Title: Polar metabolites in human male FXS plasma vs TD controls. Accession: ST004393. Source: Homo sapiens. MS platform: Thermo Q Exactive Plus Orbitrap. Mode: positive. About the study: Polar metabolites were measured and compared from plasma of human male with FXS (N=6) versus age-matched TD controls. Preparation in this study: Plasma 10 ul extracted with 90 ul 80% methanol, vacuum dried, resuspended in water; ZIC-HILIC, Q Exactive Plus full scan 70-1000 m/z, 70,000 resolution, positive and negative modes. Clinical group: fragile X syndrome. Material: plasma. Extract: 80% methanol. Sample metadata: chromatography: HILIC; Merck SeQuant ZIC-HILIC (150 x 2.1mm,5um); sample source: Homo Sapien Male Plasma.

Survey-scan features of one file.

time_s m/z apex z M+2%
7 168.069 3.4e6 - -
25 168.069 3.8e6 - -
27 123.055 3.5e6 - -
36 88.076 4.1e6 - -
46 98.072 5.0e5 - -
49 88.076 4.1e6 - -
52 130.159 1.0e7 1 -
53 95.061 7.2e5 - -
56 168.069 3.2e6 - -
58 123.055 3.5e6 - -
66 88.076 4.4e6 - -
68 123.055 3.6e6 - -
79 168.069 2.9e6 - -
87 105.102 2.6e6 - -
92 105.102 2.7e6 - -
94 90.092 9.3e5 1 -
97 88.076 4.3e6 - -
100 123.055 3.4e6 - -
100 168.069 2.7e6 - -
100 112.087 6.0e5 1 -
100 73.077 5.6e5 - -
101 237.196 8.3e5 1 -
101 127.087 5.1e5 - -
107 619.490 8.9e5 1 -
107 617.474 6.8e5 1 -
108 475.297 8.4e5 1 -
108 492.323 7.9e5 1 -
108 627.534 7.9e5 1 16
110 279.231 3.5e6 1 -
110 577.482 2.2e6 1 -
110 281.247 2.1e6 1 -
110 299.258 1.8e6 1 -
110 595.492 1.5e6 1 -
110 575.466 1.3e6 1 -
110 263.236 9.6e5 1 -
110 317.268 7.9e5 1 -
110 579.498 7.7e5 1 -
110 612.519 7.5e5 1 -
110 559.472 7.0e5 1 -
110 297.242 6.9e5 1 -
110 663.453 5.8e5 1 -
110 561.487 5.7e5 1 -
111 87.399 6.9e5 - -
111 430.380 6.1e5 1 -
111 277.216 5.0e5 - -
113 84.396 2.0e6 - -
113 521.419 9.9e5 1 -
114 806.568 2.1e7 1 -
114 808.582 1.2e7 1 -
114 810.598 1.0e7 1 -
114 834.599 4.3e6 1 -
114 485.289 1.8e6 1 7
114 502.316 1.5e6 1 -
114 766.573 1.4e6 1 -
114 469.388 1.4e6 1 -
114 832.583 1.4e6 1 -
114 772.583 1.3e6 1 28
114 89.618 1.0e6 - -
114 87.176 1.0e6 - -
114 792.588 8.7e5 1 -
114 87.063 8.2e5 - -
115 758.568 8.9e7 1 29
115 782.568 3.5e7 1 -
115 786.599 2.7e7 1 16
115 784.583 2.3e7 1 -
115 780.552 9.8e6 1 -
115 756.553 5.8e6 1 -
115 84.285 4.7e6 - -
115 86.952 1.8e6 - -
115 585.270 1.7e6 1 -
115 794.604 1.6e6 1 29
115 768.588 1.4e6 1 -
115 87.399 1.3e6 - -
115 84.284 1.3e6 - -
115 742.573 1.0e6 1 -
115 804.552 9.7e5 1 -
115 744.552 9.3e5 1 -
115 84.509 9.2e5 - -
115 746.567 6.1e5 1 -
115 87.511 5.5e5 - -
117 732.553 4.4e6 1 21
117 393.285 3.2e6 1 -
117 376.259 2.2e6 1 -
117 730.537 1.9e6 1 -
117 105.070 7.3e5 - -
117 754.538 6.4e5 1 -
118 415.211 5.9e5 1 -
118 744.588 5.5e5 1 -
118 84.395 5.2e5 - -
120 387.179 6.1e6 1 4
120 88.076 1.5e6 - -
120 432.237 1.2e6 1 -
120 246.152 5.0e5 - -
121 404.206 1.9e6 1 -
121 243.182 8.6e5 2 -
121 811.663 5.1e5 1 -
121 258.242 5.1e5 - -
122 701.558 3.5e6 1 -
122 729.589 8.7e5 1 -
122 689.558 6.1e5 1 -
124 703.573 5.0e6 1 10
124 675.542 2.2e6 1 12
124 158.154 8.8e5 - -
125 286.143 3.5e6 1 -
125 526.292 1.2e6 1 -
125 98.984 5.0e5 - -
127 502.292 1.2e6 1 -
128 524.370 5.5e7 1 6
128 568.339 4.6e6 1 -
128 546.355 4.3e6 1 -
128 570.355 1.2e6 1 -
128 448.154 1.2e6 1 63
128 480.308 1.1e6 1 -
128 426.357 1.0e6 1 -
128 424.341 8.2e5 1 -
129 522.355 3.6e7 1 -
129 544.339 1.0e7 1 -
129 478.292 3.3e6 1 -
129 542.323 2.9e6 1 -
129 204.105 9.4e5 1 -
129 454.292 8.1e5 1 -
129 400.341 8.0e5 1 -
129 125.000 6.2e5 - -
131 520.339 7.1e7 1 -
131 510.355 2.5e6 1 5
131 184.073 2.5e6 - -
131 508.375 7.7e5 1 -
131 534.295 7.1e5 1 -
132 86.097 4.2e6 - -
132 518.322 2.9e6 1 -
132 480.344 1.2e6 1 -
132 991.670 5.4e5 1 -
134 496.339 1.8e8 1 5
134 290.268 7.0e6 1 -
134 124.084 5.0e5 - -
135 494.323 7.8e6 1 -
135 482.323 2.6e6 1 5
135 482.360 9.4e5 1 -
135 370.294 6.4e5 - -
135 508.339 5.9e5 - -
137 468.308 5.2e6 1 5
137 226.180 6.6e5 - -
137 368.279 5.6e5 1 -
138 585.270 2.9e6 1 8
138 490.207 5.5e5 1 -
139 344.279 7.8e5 1 -
139 356.279 5.0e5 1 -
141 342.263 1.6e6 1 -
141 414.300 5.3e5 1 -
144 184.060 3.7e6 1 -
144 512.334 2.7e6 1 5
144 464.191 2.4e6 1 -
144 212.020 1.9e6 1 10
144 166.050 5.3e5 - -
145 104.107 8.3e6 - -
145 316.248 5.9e6 1 -
145 314.232 5.8e6 1 -
145 192.159 2.7e6 1 -
145 302.196 2.4e6 1 -
145 526.264 1.4e6 1 -
145 328.248 1.0e6 1 -
145 239.148 8.2e5 - -
145 239.139 7.1e5 1 -
145 463.232 5.6e5 1 -
145 380.255 5.3e5 - -
147 288.216 4.1e6 1 -
147 310.201 3.8e6 1 -
147 187.144 1.2e6 1 -
147 312.216 1.1e6 1 -
147 302.232 9.6e5 - -
147 248.131 5.5e5 - -
148 185.128 2.6e6 1 -
149 195.123 8.2e5 - -
149 520.508 5.7e5 1 -
151 286.201 4.1e6 1 2
151 194.084 8.7e5 1 -
151 119.090 6.2e5 - -
152 122.081 1.0e7 - -
154 114.091 1.9e7 1 -
155 247.166 5.4e5 1 -
157 105.102 3.0e6 - -
157 173.128 8.6e5 1 -
158 124.087 3.0e6 - -
159 104.107 1.4e7 - -
159 86.097 5.2e6 1 -
162 100.076 7.2e6 - -
162 125.071 2.4e6 - -
165 260.185 6.1e5 - -
167 105.111 8.3e5 1 -
167 95.061 7.2e5 - -
168 100.076 3.0e7 1 -
168 123.055 3.5e6 - -
168 141.102 6.1e5 - -
171 310.141 3.8e6 1 2
171 151.096 5.9e5 - -
172 130.159 9.2e5 - -
172 126.055 7.8e5 - -
177 104.107 1.2e7 - -
178 130.050 1.1e6 1 -
180 127.123 1.1e6 - -
181 287.100 1.7e6 - -
182 208.154 6.9e5 1 -
185 265.118 8.0e6 1 -
187 202.180 1.8e6 1 -
190 79.022 6.8e5 - -
191 123.055 5.3e6 1 -
194 104.107 1.1e7 - -
194 154.050 2.5e6 1 -
194 136.039 1.5e6 1 -
194 127.123 1.4e6 - -
194 177.066 1.3e6 1 -
194 91.055 8.0e5 1 -
195 124.087 2.5e6 - -
195 206.025 9.1e5 1 -
197 168.069 2.0e6 - -
197 90.092 7.3e5 - -
203 153.066 2.5e7 1 1
205 91.055 9.4e5 - -
205 130.086 6.0e5 - -
207 178.122 4.6e7 1 1
207 136.062 7.4e6 1 -
207 246.170 3.4e6 1 -
207 131.118 1.6e6 1 -
207 127.123 1.2e6 - -
207 280.154 9.4e5 1 -
207 90.092 9.0e5 - -
207 148.097 6.6e5 - -
207 145.133 6.5e5 - -
207 127.087 5.9e5 1 -
211 88.076 4.7e6 - -
218 338.052 1.2e6 1 13
227 104.107 1.1e7 - -
227 104.071 1.6e6 - -
227 157.170 5.8e5 1 -
228 123.055 3.8e6 - -
228 142.086 1.4e6 1 -
228 134.060 8.9e5 1 -
228 276.195 7.2e5 - -
230 95.061 7.4e5 - -
233 240.101 7.1e5 1 -
234 169.061 1.2e6 - -
234 176.092 7.1e5 - -
236 151.061 7.7e5 - -
238 247.144 1.8e6 1 -
238 188.070 6.5e5 - -
240 232.154 7.2e6 1 -
240 127.123 1.4e6 - -
240 126.055 8.3e5 - -
241 116.071 8.6e5 1 -
243 127.087 5.4e5 1 -
246 88.076 4.8e6 - -
256 105.102 3.4e6 1 -
256 250.051 8.3e5 - -
257 113.107 2.2e6 - -
257 134.027 5.8e5 - -
261 88.076 5.0e6 - -
264 123.055 3.4e6 - -
264 214.082 9.2e5 1 -
266 88.076 5.0e6 - -
267 220.118 1.7e6 1 -
267 176.070 5.6e5 1 -
269 98.072 5.5e5 - -
270 118.086 1.5e7 - -
270 74.097 3.0e6 - -
270 145.097 9.2e5 - -
270 144.065 6.2e5 - -
272 173.092 3.1e6 1 -
273 114.061 1.5e6 - -
276 114.105 5.0e5 - -
277 136.048 3.3e6 1 -
277 86.097 3.1e6 - -
277 228.122 5.3e5 - -
277 86.072 5.0e5 - -
279 114.066 4.4e8 1 -
279 227.125 2.2e7 1 -
279 115.069 2.0e7 1 -
279 104.107 1.3e7 - -
279 115.063 5.2e6 1 -
279 127.123 1.6e6 - -
279 166.072 1.1e6 1 -
280 120.081 2.9e6 - -
280 171.076 1.5e6 1 -
280 249.107 7.6e5 - -
282 218.138 1.6e7 1 1
282 215.139 6.9e5 - -
282 114.053 5.0e5 - -
283 114.059 7.4e5 - -
283 114.075 6.0e5 - -
284 114.079 8.7e5 - -
286 104.107 4.4e6 - -
286 124.087 3.5e6 - -
286 144.982 1.6e6 - -
286 172.106 1.1e6 - -
286 289.046 7.9e5 - -
286 139.018 6.5e5 - -
286 146.980 6.4e5 - -
287 86.060 1.5e6 1 -
289 115.063 3.4e6 - -
289 121.084 2.7e6 - -
290 120.081 3.1e7 1 -
290 166.086 3.1e7 1 -
290 124.087 3.2e6 - -
290 103.054 2.3e6 1 -
290 175.108 1.7e6 1 6
290 126.101 1.3e6 - -
290 152.022 1.2e6 - -
290 73.077 6.8e5 - -
290 496.339 6.3e5 - -
292 146.081 3.6e6 1 -
292 158.117 3.4e6 1 -
292 95.061 1.3e6 - -
292 118.065 1.0e6 1 -
292 241.154 6.9e5 1 -
292 111.092 6.4e5 - -
292 247.166 5.9e5 - -
292 180.138 5.5e5 - -
292 149.060 5.1e5 - -
293 229.154 5.0e6 - -
293 213.098 7.7e5 - -
293 200.128 5.8e5 - -
294 105.102 4.1e6 - -
294 137.046 8.9e5 - -
296 214.091 5.0e5 - -
297 141.066 3.4e6 1 -
297 72.081 9.0e5 - -
299 156.042 5.7e5 - -
300 250.051 7.8e5 - -
300 127.087 6.8e5 - -
300 230.158 5.7e5 - -
302 123.055 2.9e6 - -
302 125.071 2.3e6 - -
302 194.102 1.8e6 1 -
302 104.118 1.1e6 - -
302 130.159 9.6e5 - -
303 143.118 5.8e5 - -
304 137.046 1.4e7 1 -
304 136.062 6.5e6 - -
304 105.102 4.9e6 - -
304 159.028 2.2e6 1 -
306 88.076 6.5e6 - -
306 131.118 1.6e6 - -
309 88.076 6.4e6 - -
309 113.107 2.4e6 - -
309 138.102 1.4e6 - -
309 140.118 1.1e6 - -
309 111.092 7.4e5 - -
309 112.087 7.0e5 - -
310 74.097 4.8e6 - -
310 72.081 1.1e6 - -
310 178.086 6.2e5 - -
314 144.085 9.0e5 - -
314 144.116 5.2e5 - -
316 144.095 3.9e6 - -
316 144.094 1.5e6 - -
316 144.090 7.9e5 - -
316 146.060 6.7e5 - -
316 144.158 5.5e5 - -
317 144.106 3.7e6 - -
317 146.106 2.4e6 - -
317 209.092 1.2e6 1 -
317 321.217 8.0e5 - -
317 144.046 6.7e5 - -
319 84.081 8.8e5 - -
319 144.113 8.4e5 - -
319 144.083 5.3e5 - -
320 132.102 3.3e7 1 1
321 144.102 5.9e8 1 -
321 145.105 4.5e7 1 1
321 86.097 1.7e7 - -
321 105.102 3.9e6 - -
321 287.196 3.7e6 1 -
321 182.058 2.5e6 - -
321 309.178 1.6e6 - -
323 325.152 1.7e6 - -
324 130.086 2.6e6 - -
324 104.118 1.7e6 - -
326 76.076 2.1e7 1 -
326 104.107 9.6e6 - -
326 247.201 1.1e6 - -
327 85.029 9.1e5 - -
327 204.111 5.2e5 - -
329 219.170 1.0e7 1 -
329 124.087 6.0e6 - -
329 136.062 4.2e6 - -
329 168.077 2.1e6 1 -
329 95.061 1.4e6 - -
330 76.076 2.3e7 1 -
330 202.118 2.7e6 1 37
331 84.081 1.2e7 - -
331 106.086 1.2e6 - -
333 204.123 1.4e8 1 1
333 186.112 5.1e6 1 -
333 127.087 1.1e6 - -
333 205.120 5.3e5 - -
334 239.106 1.0e6 - -
334 112.051 9.5e5 - -
336 130.086 6.1e7 1 -
336 122.081 8.1e6 - -
336 151.144 2.5e6 - -
336 85.029 1.5e6 - -
